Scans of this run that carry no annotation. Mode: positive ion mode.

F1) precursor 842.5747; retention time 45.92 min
- over 25%: 718.600
- 5 to 25%: 218.034 510.307 558.644 648.868 717.365
- up to 5%: 824.424

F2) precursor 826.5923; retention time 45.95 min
- over 25%: 808.681
- 5 to 25%: 184.039 504.288 643.846 767.503
- up to 5%: 524.282 544.209

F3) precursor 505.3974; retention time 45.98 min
- over 25%: 460.404 487.384 488.487
- 5 to 25%: 123.100 163.114 258.183 360.951 387.326 429.189
- up to 5%: 136.984 445.726

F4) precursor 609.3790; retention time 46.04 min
- over 25%: 521.643 551.473 553.423 577.293 591.636 594.165 597.477
- 5 to 25%: 181.050 189.089 526.573 592.338

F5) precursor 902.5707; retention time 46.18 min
- over 25%: 842.555 843.508
- 5 to 25%: 717.555 719.674 815.538 844.450
- up to 5%: 718.722 726.496

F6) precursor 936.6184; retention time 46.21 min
- over 25%: 591.256 768.332 810.294 816.557 817.549 850.656 851.561 873.535 876.714 878.794 879.470 900.709 918.570
- 5 to 25%: 410.273 527.414 627.405 695.679 698.509 753.467 759.648 779.985 795.524 796.269 803.372 892.238 893.156 904.638 921.909

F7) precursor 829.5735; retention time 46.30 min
- over 25%: 673.601 811.609
- 5 to 25%: 342.328 528.587 561.695 563.202 637.498 645.617 657.548 740.465 741.661 769.357 770.490 783.796 786.511 787.230 801.495 821.104
- up to 5%: 667.873

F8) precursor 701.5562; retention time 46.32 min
- over 25%: 183.961
- 5 to 25%: 293.295 390.462 665.999 683.481 684.683
- up to 5%: 244.144 391.063 392.203 505.598 563.345

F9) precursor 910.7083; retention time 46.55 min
- over 25%: 725.640
- 5 to 25%: 650.552 727.356 812.574 826.494 851.476 852.612 910.722

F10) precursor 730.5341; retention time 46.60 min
- over 25%: 184.051
- 5 to 25%: 185.085 203.178 232.938 292.781 297.256 337.329 338.362 389.417 414.189 466.280 512.262 572.501 671.683 681.791 713.545
- up to 5%: 330.936 669.499

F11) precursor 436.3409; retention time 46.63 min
- over 25%: 391.333
- 5 to 25%: 95.112 170.150 210.939 321.092 322.114 324.143 324.959 406.484
- up to 5%: 212.859 322.780 352.166

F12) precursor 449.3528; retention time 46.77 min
- over 25%: 141.104 142.091 289.156 290.154 291.146
- 5 to 25%: 143.173 308.222 309.291 431.467
- up to 5%: 149.068 403.368

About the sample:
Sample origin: Mus musculus
Mass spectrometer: LTQ Orbitrap Velos
Time: 1 days
Method: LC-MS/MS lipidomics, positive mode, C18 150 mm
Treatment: wild-type West Nile virus
Strain: C57BL/6J
Material: brain cortex
Extract: MPLEx chloroform/methanol, lipid phase
Data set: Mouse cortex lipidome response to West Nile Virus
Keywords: omics, lipidomics, WNV
